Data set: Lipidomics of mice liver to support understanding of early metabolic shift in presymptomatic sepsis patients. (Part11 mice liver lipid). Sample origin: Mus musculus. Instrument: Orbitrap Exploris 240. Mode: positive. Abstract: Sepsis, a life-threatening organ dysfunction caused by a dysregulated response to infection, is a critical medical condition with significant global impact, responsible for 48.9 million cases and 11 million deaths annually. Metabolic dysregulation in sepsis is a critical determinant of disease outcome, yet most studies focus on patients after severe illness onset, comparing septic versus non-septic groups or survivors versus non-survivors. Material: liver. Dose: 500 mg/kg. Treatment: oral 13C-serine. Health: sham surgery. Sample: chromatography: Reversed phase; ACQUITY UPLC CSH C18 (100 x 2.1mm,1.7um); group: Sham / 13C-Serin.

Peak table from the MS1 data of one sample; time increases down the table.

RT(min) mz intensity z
16.41 227.450 1.7e5 -
16.41 1006.721 1.5e5 -
16.41 869.650 1.5e5 -
16.43 203.086 6.1e5 -
16.43 965.718 3.2e5 -
16.43 973.755 2.9e5 1
16.43 724.536 2.7e5 -
16.43 716.523 2.5e5 -
16.43 751.554 2.3e5 -
16.43 781.582 2.3e5 -
16.43 672.411 2.0e5 -
16.43 984.728 2.0e5 -
16.43 898.163 1.8e5 -
16.43 1007.726 1.7e5 -
16.43 464.374 1.4e5 -
16.43 776.571 1.3e5 -
16.44 955.850 5.2e5 -
16.44 964.717 3.3e5 -
16.44 740.220 2.6e5 -
16.44 990.733 1.6e5 -
16.44 868.645 1.4e5 -
16.44 346.009 1.4e5 -
16.44 598.453 1.3e5 -
16.45 968.864 9.3e5 1
16.45 720.874 2.4e5 -
16.45 533.280 1.6e5 -
16.45 662.832 1.6e5 -
16.45 716.437 1.5e5 -
16.45 759.230 1.5e5 -
16.45 704.516 1.4e5 -
16.46 947.744 9.8e5 1
16.46 1174.331 3.1e5 2
16.46 224.956 1.3e5 -
16.47 772.569 1.3e5 -
16.48 997.762 2.3e5 1
16.48 1012.307 1.7e5 2
16.49 976.833 4.8e5 1
16.49 972.752 2.9e5 -
16.49 981.789 2.9e5 1
16.49 1032.895 1.7e5 1
